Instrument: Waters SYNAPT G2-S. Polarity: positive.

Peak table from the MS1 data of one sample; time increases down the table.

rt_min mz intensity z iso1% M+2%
6.39 395.095 9.1e2 - - -
6.39 217.154 8.5e2 - - -
6.40 244.129 1.6e3 - - -
6.40 168.065 9.9e2 - - -
6.40 203.138 8.2e2 - - -
6.40 310.175 8.1e2 - - -
6.40 152.071 6.0e2 - - -
6.40 100.076 5.5e2 - - -
6.42 169.035 8.8e2 - - -
6.42 169.051 6.6e2 - - -
6.44 281.099 9.6e2 - - -
6.44 266.151 9.1e2 - - -
6.44 109.076 6.6e2 - - -
6.44 238.143 6.2e2 - - -
6.44 515.535 5.7e2 - - -
6.44 257.082 5.7e2 - - -
6.46 332.134 6.9e2 - - -
6.46 159.075 5.9e2 - - -
6.46 268.301 5.5e2 - - -
6.48 190.143 1.9e3 - - -
6.48 180.102 1.6e3 1 11 -
6.48 298.092 5.9e2 - - -
6.48 291.151 5.1e2 - - -
6.50 382.109 1.3e3 - - -
6.50 203.102 5.0e2 - - -
6.52 319.126 1.6e3 - - -
6.52 243.145 7.1e2 - - -
6.54 279.134 2.3e3 1 23 -
6.54 126.055 2.3e3 1 9 -
6.54 335.100 1.6e3 1 18 -
6.54 271.060 1.5e3 1 26 -
6.54 281.115 5.0e2 - - -
6.54 146.081 4.8e2 - - -
6.54 297.720 4.7e2 - - -
6.54 159.113 4.7e2 - - -
6.54 297.757 4.6e2 - - -
6.55 118.061 2.6e3 - - -
6.55 164.070 2.2e3 - - -
6.55 211.144 1.1e3 - - -
6.55 297.714 5.2e2 - - -
6.57 144.113 6.4e2 - - -
6.57 159.077 6.0e2 - - -
6.57 101.034 6.0e2 - - -
6.59 167.071 6.4e2 - - -
6.60 273.180 1.3e3 1 20 -
6.60 112.075 7.9e2 - - -
6.62 104.070 2.5e3 - - -
6.62 344.206 1.2e3 1 26 -
6.62 175.108 9.9e2 - - -
6.62 111.055 9.3e2 - - -
6.62 245.113 5.0e2 - - -
6.64 335.071 5.3e2 - - -
6.66 346.222 1.4e3 - - -
6.67 273.108 9.6e2 - - -
6.67 315.166 7.4e2 - - -
6.67 310.175 7.3e2 - - -
6.67 316.212 6.8e2 - - -
6.67 138.091 4.9e2 - - -
6.69 332.135 9.1e2 - - -
6.69 141.066 8.3e2 - - -
6.71 130.098 1.9e3 - - -
6.71 163.060 1.8e3 1 13 -
6.71 286.176 1.7e3 1 23 -
6.71 367.149 1.5e3 - - -
6.71 289.092 9.0e2 - - -
6.71 216.123 7.8e2 - - -
6.71 208.096 4.8e2 - - -
6.72 270.064 2.2e3 - - -
6.72 295.165 1.8e3 - - -
6.72 212.092 1.6e3 1 16 -
6.72 325.113 1.3e3 1 22 -
6.72 142.086 1.0e3 - - -
6.72 360.150 9.3e2 - - -
6.72 252.053 8.7e2 - - -
6.72 247.128 8.3e2 - - -
6.75 281.113 1.4e3 - - -
6.75 298.093 1.1e3 - - -
6.75 834.245 8.2e2 - - -
6.75 235.108 7.1e2 - - -
6.75 296.160 6.2e2 - - -
6.75 109.028 5.1e2 - - -
6.77 289.176 1.8e3 - - -
6.77 247.165 1.6e3 - - -
6.77 152.036 1.2e3 - - -
6.77 323.160 1.0e3 - - -
6.77 258.097 9.6e2 - - -
6.77 182.080 8.5e2 - - -
6.77 302.087 5.8e2 - - -
6.77 143.082 5.6e2 - - -
6.77 358.199 4.8e2 - - -
6.79 338.086 2.6e3 1 22 -
6.79 171.065 2.1e3 - - -
6.79 251.139 1.7e3 - - -
6.79 347.097 9.9e2 - - -
6.79 158.093 7.1e2 - - -
6.79 296.164 6.4e2 - - -
6.79 176.090 5.4e2 - - -
6.80 244.129 2.2e3 - - -
6.80 832.239 1.2e3 - - -
6.80 162.055 7.5e2 - - -
6.80 333.118 5.9e2 - - -
6.80 185.128 5.7e2 - - -
6.82 311.160 1.4e3 1 24 -
6.82 182.082 1.3e3 - - -
6.82 213.123 8.9e2 - - -
6.82 176.092 8.3e2 - - -
6.82 243.066 7.0e2 - - -
6.82 271.059 6.2e2 - - -
6.82 415.184 5.0e2 - - -
6.82 245.150 4.7e2 - - -
6.84 305.161 1.3e3 1 17 -
6.84 422.102 1.3e3 - - -
6.84 219.048 8.4e2 - - -
6.84 254.102 8.0e2 - - -
6.84 338.170 5.3e2 - - -
6.84 112.087 4.9e2 - - -
6.84 156.066 4.5e2 - - -
6.86 154.050 2.1e3 - - -
6.86 448.061 2.0e3 - - -
6.86 283.129 1.7e3 - - -
6.86 535.088 1.7e3 - - -
6.86 157.097 1.5e3 - - -
6.86 410.105 1.2e3 - - -
6.86 335.073 1.1e3 - - -
6.86 432.085 1.0e3 - - -
6.86 177.131 6.9e2 - - -
6.86 115.086 5.4e2 - - -
6.86 213.135 5.4e2 - - -
6.86 835.244 4.7e2 - - -
6.87 341.170 1.4e3 1 20 -
6.87 224.128 1.4e3 1 24 -
6.87 175.119 9.6e2 - - -
6.87 307.078 9.4e2 - - -
6.87 230.114 9.3e2 - - -
6.87 182.092 7.2e2 - - -
6.87 172.061 4.7e2 - - -
6.89 201.123 1.3e3 - - -
6.89 116.071 1.1e3 - - -
6.89 196.097 8.5e2 - - -
6.89 311.120 6.3e2 - - -
6.89 120.081 6.0e2 - - -
6.89 199.119 5.3e2 - - -
6.89 100.076 4.9e2 - - -
6.91 166.086 2.3e3 1 17 -
6.91 491.098 1.3e3 - - -
6.91 113.071 8.9e2 - - -
6.91 291.104 6.2e2 - - -
6.91 362.216 6.0e2 - - -
6.91 342.193 5.1e2 - - -
6.92 149.026 2.6e3 - - -
6.92 158.081 2.4e3 - - -
6.92 497.132 1.4e3 1 33 -
6.92 291.145 1.1e3 - - -
6.94 276.155 9.0e2 - - -
6.94 318.129 4.6e2 - - -
6.96 166.053 1.6e3 - - -
6.96 345.092 1.1e3 - - -
6.96 152.034 8.9e2 - - -
6.98 547.104 2.1e3 1 18 -
6.98 347.097 1.4e3 - - -
6.98 531.131 1.0e3 - - -
6.98 343.162 7.2e2 - - -
6.99 531.129 1.6e3 - - -
6.99 281.113 1.6e3 - - -
6.99 253.154 9.8e2 - - -
6.99 243.064 6.7e2 - - -
6.99 271.060 6.4e2 - - -
6.99 333.117 6.1e2 - - -
7.02 453.142 1.8e3 - - -
7.02 275.069 1.6e3 1 11 -
7.02 519.115 1.6e3 - - -
7.02 189.033 9.6e2 - - -
7.02 132.011 6.5e2 - - -
7.02 536.090 4.9e2 - - -
7.04 169.061 2.4e3 1 12 -
7.04 173.092 1.2e3 - - -
7.04 174.076 6.2e2 - - -
7.04 350.171 5.5e2 - - -
7.04 459.090 5.2e2 - - -
7.04 238.071 4.6e2 - - -
7.06 140.107 8.9e2 - - -
7.06 834.243 7.2e2 - - -
7.06 114.066 5.4e2 - - -
7.06 117.055 5.4e2 - - -
7.07 289.139 9.5e2 - - -
7.07 311.121 8.2e2 - - -
7.07 132.102 7.2e2 - - -
7.07 327.095 5.8e2 - - -
7.09 126.055 1.7e3 - - -
7.09 302.087 1.0e3 - - -
7.09 351.103 5.8e2 - - -
7.09 226.155 5.2e2 - - -
7.09 438.160 5.2e2 - - -
7.11 187.108 2.6e3 1 5 -
7.11 233.149 1.1e3 - - -
7.11 475.125 1.1e3 - - -
7.11 141.102 8.2e2 - - -
7.11 147.076 6.6e2 - - -
7.11 611.182 5.6e2 - - -
7.12 362.217 1.1e3 - - -
7.12 302.182 1.0e3 - - -
7.12 395.095 8.1e2 - - -
7.12 610.318 7.8e2 - - -
7.12 170.080 7.6e2 - - -
7.14 379.120 1.3e3 - - -
7.14 110.071 9.1e2 - - -
7.14 332.206 7.7e2 - - -
7.14 426.196 4.7e2 - - -
7.16 191.103 1.1e3 - - -
7.16 253.150 9.1e2 - - -
7.18 109.076 2.0e3 - - -
7.18 126.103 1.5e3 - - -
7.18 128.071 1.1e3 - - -
7.18 330.191 6.7e2 - - -
7.18 153.066 6.4e2 - - -
7.18 133.061 6.3e2 - - -
7.18 198.042 5.3e2 - - -
7.18 146.053 4.9e2 - - -
7.19 326.171 2.4e3 1 22 -
7.19 332.095 1.1e3 - - -
7.19 210.076 9.9e2 - - -
7.19 229.130 8.4e2 - - -
7.19 342.138 8.4e2 - - -
7.19 408.148 7.4e2 - - -
7.19 156.077 6.7e2 - - -
7.19 138.022 6.7e2 - - -
7.19 256.081 6.3e2 - - -
7.19 147.044 6.2e2 - - -
7.21 247.129 1.9e3 - - -
7.21 626.313 1.7e3 - - -
7.21 393.168 1.1e3 - - -
7.21 348.068 7.6e2 - - -
7.21 175.082 6.6e2 - - -
7.21 382.081 5.7e2 - - -
7.21 297.111 5.5e2 - - -
7.23 127.039 1.6e3 - - -
7.23 132.065 6.8e2 - - -
7.23 260.113 4.9e2 - - -
7.23 438.197 4.9e2 - - -
7.24 239.139 6.7e2 - - -
7.24 199.144 6.6e2 - - -
7.24 127.087 4.7e2 - - -
7.26 227.092 1.3e3 - - -
7.26 360.149 1.2e3 - - -
7.26 175.144 1.1e3 - - -
7.26 167.071 8.5e2 - - -
7.26 162.076 5.7e2 - - -
7.26 190.118 5.6e2 - - -
7.26 346.124 5.5e2 - - -
7.26 177.054 5.3e2 - - -
7.26 289.090 5.3e2 - - -
7.29 289.116 1.7e3 - - -
7.29 305.090 1.7e3 - - -
7.29 296.065 1.5e3 - - -
7.29 184.073 1.5e3 - - -
7.29 524.236 1.3e3 - - -
7.29 267.725 8.8e2 - - -
7.29 267.614 8.1e2 - - -
7.29 324.128 7.6e2 - - -
7.29 267.656 6.5e2 - - -
7.29 343.160 6.1e2 - - -
7.29 118.086 5.7e2 - - -
7.29 267.549 5.0e2 - - -
7.31 317.161 1.9e3 1 27 -
7.31 280.092 1.2e3 - - -
7.31 267.642 9.0e2 - - -
7.31 267.690 6.2e2 - - -
7.31 121.028 5.6e2 - - -
7.31 221.018 5.2e2 - - -
7.31 131.089 5.0e2 - - -
7.31 267.407 4.7e2 - - -
7.31 267.732 4.6e2 - - -
7.32 267.652 7.6e2 - - -
7.32 324.107 4.9e2 - - -
7.34 168.065 1.7e3 1 14 -
7.34 345.175 6.3e2 - - -
7.34 267.712 5.2e2 - - -
7.36 292.102 1.2e3 - - -
7.36 331.160 8.1e2 - - -
7.36 167.034 7.3e2 - - -
7.36 442.098 6.4e2 - - -
7.36 330.191 6.2e2 - - -
7.36 267.601 5.9e2 - - -
7.36 196.060 4.8e2 - - -
7.36 761.226 4.6e2 - - -
7.38 274.092 2.7e3 - - -
7.38 197.080 8.3e2 - - -
7.38 147.113 6.1e2 - - -
7.38 179.070 4.6e2 - - -
7.39 137.060 6.2e2 - - -
7.39 197.044 5.6e2 - - -
7.39 429.078 4.7e2 - - -
7.41 393.168 1.4e3 - - -
7.41 239.139 8.4e2 - - -
7.41 208.027 8.1e2 - - -
7.41 297.110 7.7e2 - - -
7.41 299.148 6.9e2 - - -
7.43 134.096 6.0e2 - - -
7.44 626.313 1.6e3 1 34 -
7.44 377.145 1.1e3 1 30 -
7.44 686.205 9.6e2 - - -
7.44 267.696 5.8e2 - - -
7.44 110.096 5.8e2 - - -
7.44 262.102 5.4e2 - - -
7.46 249.123 2.5e3 1 15 -
7.46 179.118 1.1e3 1 14 -
7.46 267.707 1.1e3 - - -
7.46 180.102 1.1e3 - - -
7.46 128.107 9.0e2 - - -
7.46 267.668 8.5e2 - - -
7.46 164.107 8.5e2 - - -
7.46 267.720 8.0e2 - - -
7.46 205.133 4.8e2 - - -
7.46 267.760 4.8e2 - - -
7.46 267.561 4.8e2 - - -
7.48 154.086 1.7e3 1 15 -
7.48 305.089 1.6e3 1 20 -
7.48 267.624 9.0e2 - - -
7.48 267.660 6.4e2 - - -
7.48 279.100 6.2e2 - - -
7.48 267.634 5.7e2 - - -
7.48 267.426 5.4e2 - - -
7.48 314.122 5.3e2 - - -
7.48 267.524 4.8e2 - - -
7.50 267.687 6.8e2 - - -
7.50 596.302 6.1e2 - - -
7.50 267.496 4.7e2 - - -
7.50 813.446 4.6e2 - - -
7.51 442.097 1.5e3 - - -
7.51 267.591 5.3e2 - - -
7.53 343.123 1.1e3 - - -
7.53 685.238 5.9e2 1 25 -
7.56 760.219 1.4e3 - - -
7.56 128.071 9.0e2 - - -
7.56 260.124 6.7e2 - - -
7.56 242.114 6.1e2 - - -
7.56 314.164 5.9e2 - - -
7.56 357.213 5.5e2 - - -
7.56 723.195 5.3e2 - - -
7.56 810.426 5.1e2 - - -
7.56 268.163 4.7e2 - - -
7.58 707.220 2.1e3 1 30 -
7.58 327.155 1.8e3 - - -
7.58 304.151 1.8e3 1 21 -
7.58 336.108 1.3e3 1 18 -
7.58 208.027 1.3e3 - - -
7.58 160.076 1.2e3 - - -
7.58 190.017 1.0e3 - - -
7.58 177.102 8.9e2 - - -
7.58 174.076 7.1e2 - - -
7.58 240.134 7.0e2 - - -
7.58 456.153 7.0e2 - - -
7.58 340.159 5.3e2 - - -
7.58 126.022 4.8e2 - - -
7.58 125.090 4.7e2 - - -
7.59 276.118 1.7e3 1 16 -
7.59 213.124 1.4e3 - - -
7.59 210.112 1.1e3 - - -
7.59 256.117 9.9e2 - - -
7.59 234.097 9.1e2 - - -
7.59 253.155 8.6e2 - - -
7.59 138.973 7.4e2 - - -
7.59 368.154 7.0e2 - - -
7.59 232.118 6.7e2 - - -
7.59 386.167 6.5e2 - - -
7.59 238.107 6.2e2 - - -
7.59 313.139 5.7e2 - - -
7.59 272.123 5.7e2 - - -
7.59 219.047 5.5e2 - - -
7.59 206.102 5.3e2 - - -
7.59 257.114 5.1e2 - - -
7.59 324.156 5.1e2 - - -
7.59 269.113 5.0e2 - - -
7.59 340.186 4.7e2 - - -
7.61 283.129 1.6e3 - - -
7.61 301.140 1.5e3 - - -
7.61 514.533 1.4e3 - - -
7.61 176.092 1.3e3 - - -
7.61 268.117 1.2e3 - - -
7.61 379.149 9.6e2 - - -
7.61 285.144 7.2e2 - - -
7.61 370.150 7.2e2 - - -
7.61 265.085 6.8e2 - - -
7.61 216.087 5.4e2 - - -
7.61 216.099 5.3e2 - - -
7.61 279.133 5.2e2 - - -
7.61 710.346 4.7e2 - - -
7.63 383.202 1.4e3 - - -
7.63 261.108 1.0e3 - - -
7.63 341.171 5.0e2 - - -
7.63 394.144 4.6e2 - - -
7.64 275.160 2.6e3 1 23 -
7.64 124.087 2.5e3 - - -
7.64 215.139 9.3e2 - - -
7.64 380.154 8.3e2 - - -
7.64 224.091 7.8e2 - - -
7.64 203.103 6.4e2 - - -
7.64 132.077 6.2e2 - - -
7.64 341.133 5.9e2 - - -
7.64 328.157 4.9e2 - - -
